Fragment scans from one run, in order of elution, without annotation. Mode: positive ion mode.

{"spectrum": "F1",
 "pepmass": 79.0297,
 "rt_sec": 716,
 "mz_array": [52.019, 79.030],
 "intensity_array": [1.000, 0.119]}

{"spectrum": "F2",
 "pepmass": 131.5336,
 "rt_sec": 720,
 "mz_array": [58.074, 69.071, 72.081, 86.097, 105.045],
 "intensity_array": [0.055, 0.041, 0.047, 1.000, 0.044]}

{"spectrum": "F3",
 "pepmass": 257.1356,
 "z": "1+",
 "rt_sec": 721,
 "mz_array": [143.035, 148.087, 257.135],
 "intensity_array": [0.027, 0.028, 1.000]}

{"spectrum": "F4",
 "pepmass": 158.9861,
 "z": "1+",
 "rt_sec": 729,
 "mz_array": [55.935, 76.933, 84.960, 94.944, 100.025, 102.971, 110.009, 117.960, 125.986, 128.019, 135.970, 136.008, 151.035, 158.986],
 "intensity_array": [0.047, 0.604, 0.648, 0.171, 0.077, 0.087, 0.070, 1.000, 0.074, 0.359, 0.211, 0.046, 0.113, 0.208]}

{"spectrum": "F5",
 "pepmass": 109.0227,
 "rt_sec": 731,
 "mz_array": [70.942, 74.998, 77.001, 86.007, 95.012, 98.014, 109.022],
 "intensity_array": [0.049, 0.056, 0.156, 1.000, 0.122, 0.096, 0.060]}

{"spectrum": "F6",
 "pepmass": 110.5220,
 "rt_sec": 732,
 "mz_array": [72.938, 77.999, 87.004, 88.005, 90.948, 96.010, 97.010, 99.014],
 "intensity_array": [0.074, 0.157, 1.000, 0.162, 0.040, 0.105, 0.084, 0.040]}

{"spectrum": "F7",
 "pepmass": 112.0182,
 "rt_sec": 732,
 "mz_array": [70.942, 88.005, 89.002, 97.010, 98.008, 112.018],
 "intensity_array": [0.042, 0.083, 1.000, 0.055, 0.600, 0.067]}

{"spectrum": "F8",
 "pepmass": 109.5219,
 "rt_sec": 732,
 "mz_array": [77.999, 86.007, 87.004, 96.010],
 "intensity_array": [0.133, 0.045, 1.000, 0.123]}

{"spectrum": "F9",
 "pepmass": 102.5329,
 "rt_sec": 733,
 "mz_array": [56.965, 70.013, 79.018, 88.023],
 "intensity_array": [1.000, 0.089, 0.438, 0.165]}

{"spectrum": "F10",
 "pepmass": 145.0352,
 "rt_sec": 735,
 "mz_array": [62.930, 97.008, 103.956, 121.966, 122.019, 145.035],
 "intensity_array": [0.431, 0.044, 0.125, 1.000, 0.504, 0.080]}

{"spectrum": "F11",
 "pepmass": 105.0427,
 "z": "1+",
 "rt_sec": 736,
 "mz_array": [60.958, 70.062, 70.067, 78.935, 81.015, 90.020, 95.050, 105.045],
 "intensity_array": [1.000, 0.085, 0.192, 0.043, 0.089, 0.194, 0.047, 0.160]}

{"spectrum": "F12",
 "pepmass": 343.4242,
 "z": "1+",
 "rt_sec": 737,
 "mz_array": [84.960, 102.971, 158.928, 176.938, 232.928, 250.939, 280.906, 289.910, 299.895, 308.900, 317.905, 320.900, 338.867, 338.911],
 "intensity_array": [1.000, 0.128, 0.143, 0.154, 0.372, 0.185, 0.146, 0.152, 0.303, 0.409, 0.277, 0.171, 0.128, 0.131]}

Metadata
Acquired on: Q Exactive Plus
Study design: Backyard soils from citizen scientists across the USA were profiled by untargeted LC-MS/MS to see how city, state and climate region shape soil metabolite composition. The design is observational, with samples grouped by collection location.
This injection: setting: city: Blue Springs; method: C18 reverse phase, positive mode, Q Exactive Plus; material: backyard soil; extract: methanol/dichloromethane/ethyl acetate/acetonitrile 1:1:1:1; state: MO
Data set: Universtiy of Oklahoma USA soils 2019
Tags: soil, citizen science
MassIVE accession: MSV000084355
